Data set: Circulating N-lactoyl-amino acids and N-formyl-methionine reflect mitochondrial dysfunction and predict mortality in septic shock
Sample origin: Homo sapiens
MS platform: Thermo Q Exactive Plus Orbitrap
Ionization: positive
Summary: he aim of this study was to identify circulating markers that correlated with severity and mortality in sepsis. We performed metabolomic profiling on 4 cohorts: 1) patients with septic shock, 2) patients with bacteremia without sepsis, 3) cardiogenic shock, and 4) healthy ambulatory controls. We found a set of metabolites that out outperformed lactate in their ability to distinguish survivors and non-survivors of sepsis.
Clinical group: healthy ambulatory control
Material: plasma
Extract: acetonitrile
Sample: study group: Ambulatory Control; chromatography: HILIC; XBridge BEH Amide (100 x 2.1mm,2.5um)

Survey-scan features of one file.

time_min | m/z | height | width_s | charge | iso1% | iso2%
6.26 | 809.440 | 5.1e5 | 8 | 2 | 126 | -
6.26 | 709.894 | 4.7e5 | 16 | - | - | -
6.26 | 294.938 | 4.5e5 | 21 | - | - | -
6.26 | 686.435 | 4.5e5 | 9 | - | - | -
6.26 | 810.916 | 4.3e5 | 10 | - | - | -
6.26 | 768.439 | 4.3e5 | 10 | - | - | -
6.26 | 873.901 | 4.2e5 | 11 | - | - | -
6.26 | 439.925 | 3.6e5 | 32 | - | - | -
6.26 | 564.909 | 3.1e5 | 15 | - | - | -
6.26 | 974.922 | 2.8e5 | 14 | - | - | -
6.26 | 739.417 | 2.6e5 | 23 | - | - | -
6.26 | 554.999 | 2.6e5 | 30 | - | - | -
6.26 | 542.926 | 2.6e5 | 26 | - | - | -
6.26 | 616.412 | 2.5e5 | 7 | - | - | -
6.26 | 868.957 | 2.5e5 | 24 | - | - | -
6.26 | 138.013 | 1.1e5 | 6 | - | - | -
6.28 | 130.958 | 8.7e5 | 36 | - | - | -
6.28 | 504.888 | 8.5e5 | 10 | - | - | -
6.28 | 586.890 | 8.2e5 | 20 | - | - | -
6.28 | 438.916 | 7.4e5 | 21 | - | - | -
6.28 | 422.885 | 5.0e5 | 6 | - | - | -
6.28 | 378.921 | 2.9e5 | 10 | - | - | -
6.28 | 451.905 | 2.7e5 | 18 | - | - | -
6.28 | 482.906 | 2.6e5 | 18 | - | - | -
6.28 | 938.863 | 2.4e5 | 15 | - | - | -
6.28 | 516.868 | 2.1e5 | 16 | - | - | -
6.29 | 318.900 | 6.4e5 | 5 | - | - | -
6.29 | 356.913 | 4.7e5 | 22 | - | - | -
6.29 | 340.882 | 3.9e5 | 9 | - | - | -
6.29 | 140.068 | 3.6e5 | 30 | - | - | -
6.29 | 296.918 | 3.4e5 | 5 | - | - | -
6.29 | 400.903 | 3.3e5 | 6 | - | - | -
6.29 | 208.939 | 2.5e5 | 5 | - | - | -
6.29 | 402.882 | 1.9e5 | 5 | - | - | -
6.29 | 78.956 | 1.5e5 | 18 | - | - | -
6.29 | 424.864 | 1.4e5 | 3 | - | - | -
6.29 | 462.877 | 1.2e5 | 9 | - | - | -
6.29 | 252.928 | 1.1e5 | 6 | - | - | -
6.31 | 464.995 | 8.1e5 | 5 | 1 | 30 | -
6.31 | 486.977 | 7.1e5 | 5 | 1 | 24 | -
6.31 | 443.013 | 6.3e5 | 5 | 1 | 24 | -
6.31 | 503.008 | 4.9e5 | 4 | 1 | 26 | -
6.31 | 441.034 | 4.5e5 | 4 | 1 | 22 | -
6.31 | 545.019 | 4.2e5 | 5 | - | - | -
6.31 | 568.980 | 2.8e5 | 5 | - | - | -
6.31 | 244.079 | 2.5e5 | 5 | - | - | -
6.31 | 592.941 | 2.3e5 | 5 | - | - | -
6.31 | 548.977 | 1.9e5 | 5 | - | - | -
6.31 | 570.959 | 1.7e5 | 7 | - | - | -
6.31 | 209.073 | 1.7e5 | 11 | - | - | -
6.31 | 526.970 | 1.5e5 | 5 | - | - | -
6.31 | 654.941 | 1.2e5 | 5 | - | - | -
6.31 | 247.004 | 8.5e4 | 6 | - | - | -
6.31 | 716.941 | 8.2e4 | 4 | - | - | -
6.31 | 177.025 | 7.9e4 | 5 | - | - | -
6.31 | 98.060 | 6.8e4 | 22 | - | - | -
6.33 | 651.109 | 6.2e5 | 5 | 1 | 51 | 34
6.33 | 673.091 | 5.1e5 | 6 | 1 | 49 | 37
6.33 | 695.072 | 4.4e5 | 5 | 1 | 49 | 30
6.33 | 717.054 | 3.3e5 | 6 | 1 | 57 | 39
6.33 | 739.036 | 2.7e5 | 5 | 1 | 50 | 31
6.33 | 241.129 | 1.9e5 | 5 | - | - | -
6.33 | 375.005 | 1.4e5 | 6 | - | - | -
6.33 | 396.987 | 1.1e5 | 7 | - | - | -
6.33 | 256.300 | 9.0e4 | 23 | - | - | -
6.33 | 370.999 | 8.1e4 | 7 | - | - | -
6.33 | 258.110 | 6.4e4 | 7 | - | - | -
6.33 | 288.087 | 6.2e4 | 12 | - | - | -
6.33 | 161.092 | 6.0e4 | 5 | - | - | -
6.33 | 781.028 | 5.9e4 | 5 | - | - | -
6.33 | 199.069 | 5.2e4 | 5 | - | - | -
6.33 | 98.071 | 5.2e4 | 20 | - | - | -
6.33 | 202.069 | 4.1e4 | 10 | - | - | -
6.33 | 561.076 | 4.1e4 | 6 | - | - | -
6.35 | 176.103 | 5.8e5 | 7 | - | - | -
6.35 | 629.127 | 5.8e5 | 5 | 1 | 50 | 31
6.35 | 155.043 | 2.6e5 | 6 | - | - | -
6.35 | 165.051 | 2.6e5 | 10 | - | - | -
6.35 | 262.081 | 2.1e5 | 5 | - | - | -
6.35 | 159.113 | 2.0e5 | 7 | - | - | -
6.35 | 331.111 | 1.8e5 | 5 | - | - | -
6.35 | 353.023 | 1.6e5 | 6 | - | - | -
6.35 | 379.149 | 1.3e5 | 6 | - | - | -
6.35 | 260.074 | 1.1e5 | 4 | - | - | -
6.35 | 227.064 | 8.3e4 | 5 | - | - | -
6.35 | 364.121 | 8.2e4 | 6 | - | - | -
6.35 | 263.056 | 7.9e4 | 6 | - | - | -
6.35 | 239.064 | 7.9e4 | 5 | - | - | -
6.35 | 261.077 | 7.2e4 | 5 | - | - | -
6.35 | 367.991 | 6.7e4 | 6 | - | - | -
6.35 | 78.765 | 6.2e4 | 5 | - | - | -
6.35 | 115.087 | 5.0e4 | 22 | - | - | -
6.35 | 158.092 | 4.1e4 | 6 | - | - | -
6.35 | 170.085 | 4.0e4 | 10 | - | - | -
6.35 | 264.090 | 3.9e4 | 8 | - | - | -
6.37 | 376.142 | 5.5e5 | 11 | - | - | -
6.37 | 318.129 | 4.6e5 | 8 | 1 | 21 | -
6.37 | 217.155 | 1.5e5 | 7 | - | - | -
6.37 | 156.070 | 1.3e5 | 12 | - | - | -
6.37 | 185.032 | 1.2e5 | 12 | - | - | -
6.37 | 263.088 | 6.9e4 | 6 | - | - | -
6.37 | 271.090 | 6.1e4 | 6 | - | - | -
6.39 | 392.116 | 1.9e5 | 11 | - | - | -
6.39 | 359.124 | 1.5e5 | 12 | - | - | -
6.39 | 95.060 | 1.5e5 | 15 | - | - | -
6.39 | 108.056 | 1.4e5 | 20 | - | - | -
6.39 | 146.118 | 1.3e5 | 17 | - | - | -
6.39 | 81.045 | 1.2e5 | 23 | - | - | -
6.39 | 395.117 | 9.2e4 | 11 | - | - | -
6.39 | 82.052 | 6.4e4 | 15 | - | - | -
6.39 | 289.071 | 6.0e4 | 8 | - | - | -
6.39 | 501.198 | 4.0e4 | 12 | - | - | -
6.39 | 96.068 | 3.6e4 | 20 | - | - | -
6.41 | 263.124 | 5.0e5 | 9 | 1 | 11 | -
6.41 | 194.033 | 3.2e5 | 12 | - | - | -
6.41 | 204.123 | 1.5e5 | 22 | - | - | -
6.41 | 430.161 | 8.4e4 | 12 | - | - | -
6.41 | 93.045 | 8.3e4 | 15 | - | - | -
6.41 | 76.076 | 7.2e4 | 21 | - | - | -
6.41 | 126.103 | 4.8e4 | 15 | - | - | -
6.41 | 109.076 | 4.5e4 | 20 | - | - | -
6.41 | 486.864 | 4.0e4 | 6 | - | - | -
6.41 | 532.215 | 3.7e4 | 7 | - | - | -
6.43 | 257.062 | 1.3e5 | 9 | - | - | -
6.43 | 286.151 | 6.3e4 | 5 | - | - | -
6.43 | 279.044 | 4.6e4 | 6 | - | - | -
6.43 | 442.207 | 3.9e4 | 7 | - | - | -
6.43 | 232.129 | 3.8e4 | 5 | - | - | -
6.45 | 257.074 | 4.1e5 | 11 | 1 | 9 | -
6.45 | 456.223 | 2.2e5 | 7 | 1 | 24 | -
6.45 | 279.056 | 2.0e5 | 7 | - | - | -
6.45 | 301.038 | 1.2e5 | 7 | - | - | -
6.45 | 349.110 | 8.7e4 | 6 | - | - | -
6.45 | 156.085 | 8.7e4 | 9 | - | - | -
6.45 | 245.113 | 8.6e4 | 6 | - | - | -
6.45 | 323.020 | 7.1e4 | 5 | - | - | -
6.45 | 156.087 | 3.6e4 | 10 | - | - | -
6.48 | 111.055 | 2.9e5 | 21 | - | - | -
6.48 | 371.187 | 1.5e5 | 11 | - | - | -
6.48 | 191.066 | 1.5e5 | 10 | - | - | -
6.48 | 337.153 | 1.4e5 | 11 | - | - | -
6.48 | 250.892 | 1.2e5 | 9 | - | - | -
6.48 | 163.116 | 1.0e5 | 21 | - | - | -
6.48 | 399.127 | 9.3e4 | 7 | - | - | -
6.48 | 184.920 | 8.8e4 | 10 | - | - | -
6.48 | 288.004 | 7.2e4 | 12 | - | - | -
6.48 | 229.129 | 6.6e4 | 11 | - | - | -
6.48 | 329.030 | 4.9e4 | 11 | - | - | -
6.48 | 290.884 | 4.8e4 | 11 | - | - | -
6.48 | 135.080 | 4.8e4 | 18 | - | - | -
6.48 | 151.070 | 4.2e4 | 14 | - | - | -
6.48 | 266.923 | 4.2e4 | 6 | - | - | -
6.48 | 89.042 | 4.2e4 | 11 | - | - | -
6.48 | 213.048 | 3.8e4 | 9 | - | - | -
6.48 | 332.894 | 3.7e4 | 5 | - | - | -
6.50 | 145.097 | 3.0e5 | 6 | - | - | -
6.50 | 346.020 | 2.9e5 | 9 | 1 | 8 | -
6.50 | 368.002 | 7.1e4 | 5 | - | - | -
6.50 | 375.098 | 5.9e4 | 9 | - | - | -
6.50 | 342.016 | 5.3e4 | 9 | - | - | -
6.50 | 122.071 | 5.1e4 | 20 | - | - | -
6.50 | 216.134 | 4.9e4 | 6 | - | - | -
6.52 | 365.203 | 3.9e5 | 7 | 1 | 13 | -
6.52 | 371.223 | 8.6e4 | 6 | - | - | -
6.54 | 320.034 | 2.2e5 | 10 | - | - | -
6.54 | 375.187 | 1.6e5 | 6 | - | - | -
6.54 | 497.094 | 5.5e4 | 6 | - | - | -
6.54 | 153.066 | 4.3e4 | 17 | - | - | -
6.56 | 298.052 | 9.3e5 | 11 | 1 | 8 | 10
6.56 | 84.044 | 8.7e5 | 21 | 1 | 5 | -
6.56 | 160.060 | 8.3e5 | 5 | - | - | -
6.56 | 382.837 | 7.4e5 | 5 | - | - | -
6.56 | 88.076 | 5.6e5 | 16 | 1 | 5 | -
6.56 | 284.870 | 5.5e5 | 9 | - | - | -
6.56 | 148.060 | 5.0e5 | 21 | 1 | 7 | -
6.56 | 80.049 | 3.9e5 | 38 | - | - | -
6.56 | 118.123 | 3.4e5 | 22 | 1 | 8 | -
6.56 | 183.965 | 3.0e5 | 7 | - | - | -
6.56 | 502.786 | 3.0e5 | 5 | - | - | -
6.56 | 157.061 | 2.7e5 | 18 | - | - | -
6.56 | 404.819 | 2.7e5 | 6 | - | - | -
6.56 | 135.096 | 2.6e5 | 18 | - | - | -
6.56 | 278.862 | 2.4e5 | 6 | - | - | -
6.56 | 309.129 | 2.3e5 | 5 | - | - | -
6.56 | 217.082 | 2.2e5 | 5 | - | - | -
6.56 | 137.983 | 2.2e5 | 5 | - | - | -
6.56 | 120.066 | 2.0e5 | 23 | - | - | -
6.56 | 134.045 | 1.7e5 | 35 | - | - | -
6.56 | 264.884 | 1.7e5 | 6 | - | - | -
6.56 | 435.016 | 1.7e5 | 6 | 1 | 17 | -
6.56 | 205.082 | 1.7e5 | 5 | - | - | -
6.56 | 158.912 | 1.7e5 | 6 | - | - | -
6.56 | 236.090 | 1.7e5 | 10 | - | - | -
6.56 | 524.768 | 1.6e5 | 6 | - | - | -
6.56 | 125.071 | 1.5e5 | 21 | - | - | -
6.56 | 90.055 | 1.5e5 | 78 | - | - | -
6.56 | 622.736 | 1.4e5 | 5 | - | - | -
6.56 | 88.039 | 1.4e5 | 10 | - | - | -
6.56 | 205.118 | 1.4e5 | 17 | - | - | -
6.56 | 398.811 | 1.4e5 | 6 | - | - | -
6.56 | 240.906 | 1.3e5 | 5 | - | - | -
6.56 | 106.050 | 1.3e5 | 22 | - | - | -
6.56 | 109.060 | 1.3e5 | 22 | - | - | -
6.56 | 456.998 | 1.2e5 | 7 | 1 | 22 | -
6.56 | 171.076 | 1.2e5 | 11 | - | - | -
6.56 | 144.934 | 1.2e5 | 6 | - | - | -
6.56 | 133.061 | 1.1e5 | 21 | - | - | -
6.56 | 257.932 | 1.1e5 | 5 | - | - | -
6.56 | 203.103 | 1.0e5 | 5 | - | - | -
6.56 | 128.071 | 9.5e4 | 21 | - | - | -
6.56 | 286.103 | 9.2e4 | 6 | - | - | -
6.56 | 213.087 | 9.2e4 | 6 | - | - | -
6.56 | 172.172 | 9.2e4 | 21 | - | - | -
6.56 | 153.158 | 9.0e4 | 21 | - | - | -
6.56 | 384.832 | 8.9e4 | 5 | - | - | -
6.56 | 136.062 | 8.7e4 | 21 | - | - | -
6.56 | 214.032 | 8.5e4 | 6 | - | - | -
6.56 | 192.050 | 7.2e4 | 7 | - | - | -
6.56 | 413.034 | 7.1e4 | 6 | - | - | -
6.56 | 644.717 | 7.0e4 | 5 | - | - | -
6.56 | 285.119 | 6.5e4 | 9 | - | - | -
6.56 | 305.145 | 6.1e4 | 5 | - | - | -
6.56 | 182.081 | 5.7e4 | 11 | - | - | -
6.56 | 172.072 | 5.3e4 | 20 | - | - | -
6.56 | 89.035 | 5.2e4 | 9 | - | - | -
6.56 | 240.099 | 4.9e4 | 7 | - | - | -
6.56 | 194.102 | 4.8e4 | 10 | - | - | -
6.56 | 219.097 | 4.6e4 | 7 | - | - | -
6.56 | 666.699 | 4.6e4 | 5 | - | - | -
6.56 | 576.947 | 4.4e4 | 6 | - | - | -
6.56 | 217.107 | 4.3e4 | 17 | - | - | -
6.56 | 238.092 | 4.2e4 | 7 | - | - | -
6.56 | 137.071 | 4.0e4 | 16 | - | - | -
6.56 | 439.984 | 3.9e4 | 6 | - | - | -
6.56 | 85.028 | 3.8e4 | 17 | - | - | -
6.56 | 279.101 | 3.8e4 | 9 | - | - | -
6.56 | 98.984 | 3.7e4 | 11 | - | - | -
6.56 | 250.988 | 3.6e4 | 7 | - | - | -
6.58 | 143.118 | 5.1e5 | 10 | 1 | 9 | -
6.58 | 306.852 | 3.2e5 | 9 | - | - | -
6.58 | 310.113 | 2.3e5 | 6 | - | - | -
6.58 | 194.118 | 1.9e5 | 21 | - | - | -
6.58 | 93.065 | 1.6e5 | 22 | - | - | -
6.58 | 231.098 | 1.2e5 | 6 | - | - | -
6.58 | 426.801 | 1.2e5 | 6 | - | - | -
6.58 | 300.844 | 9.6e4 | 6 | - | - | -
6.58 | 332.145 | 7.4e4 | 11 | - | - | -
6.58 | 546.750 | 6.6e4 | 6 | - | - | -
6.58 | 96.044 | 6.6e4 | 20 | - | - | -
6.58 | 420.793 | 6.5e4 | 6 | - | - | -
6.58 | 115.050 | 6.2e4 | 18 | - | - | -
6.58 | 286.865 | 5.7e4 | 6 | - | - | -
6.58 | 478.980 | 5.6e4 | 7 | - | - | -
6.58 | 363.223 | 5.5e4 | 7 | - | - | -
6.58 | 126.066 | 5.0e4 | 16 | - | - | -
6.58 | 442.775 | 4.4e4 | 6 | - | - | -
6.58 | 89.071 | 4.2e4 | 20 | - | - | -
6.58 | 138.066 | 4.1e4 | 18 | - | - | -
6.58 | 568.732 | 3.8e4 | 6 | - | - | -
6.58 | 152.071 | 3.6e4 | 16 | - | - | -
6.60 | 246.923 | 3.1e5 | 10 | - | - | -
6.60 | 75.055 | 2.9e5 | 18 | - | - | -
6.60 | 204.913 | 2.6e5 | 10 | - | - | -
6.60 | 124.087 | 2.5e5 | 22 | - | - | -
6.60 | 180.894 | 2.2e5 | 9 | - | - | -
6.60 | 270.885 | 1.1e5 | 10 | - | - | -
6.60 | 166.916 | 7.7e4 | 9 | - | - | -
6.60 | 322.825 | 7.2e4 | 6 | - | - | -
6.60 | 328.926 | 7.1e4 | 9 | - | - | -
6.60 | 346.844 | 6.3e4 | 6 | - | - | -
6.60 | 448.782 | 6.3e4 | 6 | - | - | -
6.60 | 116.107 | 6.1e4 | 21 | - | - | -
6.60 | 220.887 | 5.6e4 | 7 | - | - | -
6.62 | 178.059 | 9.1e5 | 4 | - | - | -
6.62 | 122.081 | 6.2e5 | 17 | - | - | -
6.62 | 162.076 | 3.3e5 | 7 | - | - | -
6.62 | 169.058 | 2.1e5 | 4 | - | - | -
6.62 | 168.946 | 2.0e5 | 5 | - | - | -
6.62 | 100.112 | 1.9e5 | 20 | - | - | -
6.62 | 180.087 | 1.2e5 | 50 | - | - | -
6.62 | 156.071 | 8.3e4 | 11 | - | - | -
6.62 | 144.066 | 8.2e4 | 12 | - | - | -
6.62 | 146.081 | 6.1e4 | 22 | - | - | -
6.62 | 133.097 | 6.0e4 | 10 | - | - | -
6.62 | 120.056 | 5.0e4 | 15 | - | - | -
6.62 | 262.897 | 4.6e4 | 9 | - | - | -
6.62 | 224.095 | 3.7e4 | 5 | - | - | -
6.64 | 407.214 | 1.5e5 | 6 | - | - | -
6.64 | 365.174 | 1.3e5 | 5 | - | - | -
6.64 | 271.104 | 1.2e5 | 6 | - | - | -
6.64 | 262.104 | 9.7e4 | 5 | - | - | -
6.64 | 127.087 | 7.1e4 | 20 | - | - | -
6.64 | 221.077 | 7.0e4 | 6 | - | - | -
6.64 | 141.066 | 5.3e4 | 18 | - | - | -
6.64 | 101.035 | 4.8e4 | 16 | - | - | -
6.66 | 143.081 | 7.1e5 | 5 | - | - | -
6.66 | 101.071 | 3.4e5 | 29 | - | - | -
6.66 | 145.097 | 2.8e5 | 10 | - | - | -
6.66 | 74.060 | 2.6e5 | 23 | - | - | -
6.66 | 203.103 | 2.3e5 | 10 | - | - | -
6.66 | 158.092 | 2.0e5 | 8 | - | - | -
6.66 | 127.050 | 1.6e5 | 28 | - | - | -
6.66 | 124.037 | 1.4e5 | 18 | - | - | -
6.66 | 130.086 | 1.1e5 | 23 | - | - | -
6.68 | 293.061 | 7.2e5 | 7 | - | - | -
6.68 | 293.043 | 7.0e5 | 8 | - | - | -
6.68 | 293.139 | 4.9e5 | 7 | - | - | -
6.68 | 75.947 | 4.0e5 | 12 | - | - | -
6.68 | 937.208 | 2.7e5 | 7 | - | - | -
6.68 | 78.768 | 2.7e5 | 14 | - | - | -
6.68 | 205.082 | 1.9e5 | 16 | - | - | -
6.68 | 75.945 | 1.4e5 | 9 | - | - | -
6.70 | 88.039 | 8.4e5 | 6 | - | - | -
6.70 | 86.060 | 7.0e5 | 8 | - | - | -
6.70 | 146.044 | 2.9e5 | 8 | - | - | -
6.70 | 217.082 | 2.2e5 | 16 | - | - | -
6.70 | 85.076 | 2.0e5 | 13 | - | - | -
6.70 | 176.055 | 2.0e5 | 9 | - | - | -
6.70 | 102.052 | 1.9e5 | 7 | - | - | -
6.70 | 73.524 | 1.8e5 | 7 | - | - | -
6.70 | 77.800 | 1.4e5 | 9 | - | - | -
6.70 | 103.058 | 1.1e5 | 9 | - | - | -
6.72 | 73.452 | 9.7e5 | 6 | - | - | -
6.72 | 349.054 | 9.4e5 | 7 | - | - | -
6.72 | 73.273 | 8.3e5 | 8 | - | - | -
6.72 | 665.074 | 7.7e5 | 6 | - | - | -
6.72 | 331.547 | 6.9e5 | 6 | - | - | -
6.72 | 175.031 | 6.3e5 | 6 | - | - | -
6.72 | 166.026 | 5.7e5 | 6 | - | - | -
6.72 | 294.115 | 4.8e5 | 6 | - | - | -
6.72 | 627.128 | 4.7e5 | 7 | - | - | -
6.72 | 826.099 | 4.4e5 | 5 | - | - | -
6.72 | 339.035 | 4.3e5 | 8 | - | - | -
6.72 | 77.800 | 3.9e5 | 5 | - | - | -
6.72 | 676.046 | 3.5e5 | 5 | - | - | -
6.72 | 328.081 | 3.4e5 | 8 | - | - | -
6.72 | 390.082 | 2.9e5 | 7 | - | - | -
6.72 | 73.399 | 2.3e5 | 7 | - | - | -
6.72 | 125.986 | 1.8e5 | 6 | - | - | -
6.72 | 73.563 | 1.8e5 | 5 | - | - | -
6.72 | 101.047 | 1.7e5 | 7 | - | - | -
6.72 | 187.041 | 1.3e5 | 7 | - | - | -
6.72 | 190.084 | 1.2e5 | 8 | - | - | -
6.74 | 371.075 | 7.9e5 | 8 | - | - | -
6.74 | 287.054 | 7.6e5 | 7 | - | - | -
6.74 | 661.583 | 4.6e5 | 5 | - | - | -
6.74 | 683.064 | 4.2e5 | 12 | - | - | -
6.74 | 82.759 | 3.0e5 | 7 | - | - | -
6.74 | 97.076 | 9.2e4 | 18 | - | - | -
6.76 | 307.114 | 7.1e5 | 6 | - | - | -
6.76 | 507.055 | 4.6e5 | 6 | - | - | -
6.76 | 429.012 | 2.1e5 | 12 | - | - | -
6.76 | 132.061 | 1.6e5 | 12 | - | - | -
6.78 | 293.154 | 2.9e5 | 6 | - | - | -
6.78 | 113.071 | 2.1e5 | 12 | - | - | -
6.80 | 83.060 | 4.2e5 | 25 | - | - | -
6.80 | 349.017 | 3.7e5 | 23 | - | - | -
6.80 | 203.139 | 2.2e5 | 14 | - | - | -
6.80 | 132.102 | 2.1e5 | 36 | - | - | -
6.80 | 314.899 | 1.5e5 | 3 | - | - | -
6.80 | 175.071 | 8.5e4 | 19 | - | - | -
6.80 | 279.159 | 6.1e4 | 17 | - | - | -
6.82 | 132.077 | 6.7e5 | 6 | - | - | -
6.82 | 315.055 | 5.0e5 | 6 | - | - | -
6.82 | 80.049 | 4.3e5 | 12 | - | - | -
6.82 | 122.081 | 3.7e5 | 6 | - | - | -
6.82 | 369.001 | 3.2e5 | 15 | - | - | -
6.82 | 393.057 | 2.9e5 | 9 | - | - | -
6.82 | 74.096 | 2.5e5 | 35 | - | - | -
6.82 | 99.055 | 2.3e5 | 101 | - | - | -
6.82 | 315.110 | 2.2e5 | 5 | - | - | -
6.82 | 975.154 | 1.6e5 | 6 | - | - | -
6.82 | 315.264 | 1.3e5 | 7 | - | - | -
6.82 | 315.143 | 1.2e5 | 7 | - | - | -
6.82 | 351.013 | 1.2e5 | 16 | - | - | -
6.82 | 315.120 | 1.1e5 | 5 | - | - | -
6.82 | 160.133 | 1.1e5 | 16 | - | - | -
6.82 | 205.118 | 1.0e5 | 21 | - | - | -
6.82 | 204.123 | 9.3e4 | 21 | - | - | -
6.82 | 276.119 | 6.9e4 | 11 | - | - | -
6.82 | 192.050 | 6.6e4 | 27 | - | - | -
6.82 | 188.092 | 6.0e4 | 12 | - | - | -
6.82 | 153.158 | 5.9e4 | 21 | - | - | -
6.83 | 315.095 | 7.1e5 | 6 | - | - | -
6.83 | 375.008 | 5.7e5 | 14 | - | - | -
6.83 | 317.056 | 4.0e5 | 267 | - | - | -
6.83 | 118.123 | 3.6e5 | 78 | - | - | -
6.83 | 667.099 | 2.7e5 | 11 | - | - | -
6.83 | 629.152 | 2.2e5 | 10 | 1 | 23 | -
6.83 | 72.081 | 1.7e5 | 51 | - | - | -
6.83 | 351.159 | 1.4e5 | 6 | - | - | -
6.83 | 315.115 | 1.1e5 | 7 | - | - | -
6.83 | 997.136 | 8.2e4 | 6 | - | - | -
6.83 | 705.046 | 7.4e4 | 11 | - | - | -
6.83 | 344.014 | 7.1e4 | 20 | - | - | -
6.83 | 130.159 | 6.5e4 | 286 | - | - | -
6.83 | 959.188 | 6.4e4 | 6 | - | - | -
6.83 | 407.213 | 5.5e4 | 7 | - | - | -
6.83 | 250.111 | 5.2e4 | 12 | - | - | -
6.83 | 408.179 | 5.1e4 | 10 | - | - | -
